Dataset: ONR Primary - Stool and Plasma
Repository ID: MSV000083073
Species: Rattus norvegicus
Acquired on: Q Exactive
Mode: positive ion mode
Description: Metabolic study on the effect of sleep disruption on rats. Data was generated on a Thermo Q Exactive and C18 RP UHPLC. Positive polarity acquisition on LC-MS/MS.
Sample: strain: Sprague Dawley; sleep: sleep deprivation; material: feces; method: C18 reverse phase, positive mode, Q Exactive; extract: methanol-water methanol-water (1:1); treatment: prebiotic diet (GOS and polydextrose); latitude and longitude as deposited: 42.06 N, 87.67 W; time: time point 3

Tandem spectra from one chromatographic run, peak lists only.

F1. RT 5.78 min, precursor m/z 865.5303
strong (>30%): 80.9484 473.2399
medium (5-30%): 82.9454 437.2642
weak (<5%): 91.8958 178.7803 415.2768 435.2462 438.2650 473.3205 474.2425

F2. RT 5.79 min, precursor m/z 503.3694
strong (>30%): 503.3719
weak (<5%): 249.9194 498.8704 501.0471

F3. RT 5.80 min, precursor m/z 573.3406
strong (>30%): 202.0837 315.1678 327.1672
medium (5-30%): 146.0575 148.0730 281.1630 316.1705 573.3383
weak (<5%): 203.0871 252.9976

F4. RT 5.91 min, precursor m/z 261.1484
strong (>30%): 147.0804 215.1430 243.1378 261.1524
medium (5-30%): 99.0445 101.0600 119.0857 133.1012 135.0807 183.1170 187.1105 199.1120 201.1276 225.1269

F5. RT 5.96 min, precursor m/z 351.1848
strong (>30%): 351.1840
medium (5-30%): 62.0843 72.0450 72.0813 159.1162 333.1769

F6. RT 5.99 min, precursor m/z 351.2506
strong (>30%): 351.2499
medium (5-30%): 64.9161 161.1086 175.0197

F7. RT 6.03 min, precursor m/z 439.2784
strong (>30%): 439.2721
medium (5-30%): 81.0703 109.9008 121.1013 128.0316 135.1167 159.1167 352.2444

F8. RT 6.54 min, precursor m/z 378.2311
strong (>30%): 337.2047 355.2154
medium (5-30%): 243.0905 261.1003 319.1942 338.2087 356.2188 378.2320
weak (<5%): 80.9483 126.9718 225.0790 320.1971

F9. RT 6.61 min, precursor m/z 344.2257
strong (>30%): 344.2259
medium (5-30%): 93.9113 223.9027 231.0961

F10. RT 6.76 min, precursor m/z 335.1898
strong (>30%): 335.1886
medium (5-30%): 54.0625 72.9377 152.0016

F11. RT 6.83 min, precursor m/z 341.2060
strong (>30%): 341.2063
medium (5-30%): 81.0705 95.0860 187.1483 191.1066 323.2736
weak (<5%): 85.0654 121.1016 125.0959 161.1336 249.7828 268.9309 337.9262

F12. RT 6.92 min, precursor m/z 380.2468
strong (>30%): 321.2095 339.2204 357.2311
medium (5-30%): 80.9483 340.2234 375.2414 380.2471
weak (<5%): 160.8683 315.1042 322.2144 339.1864 345.2391 358.2351 362.2368
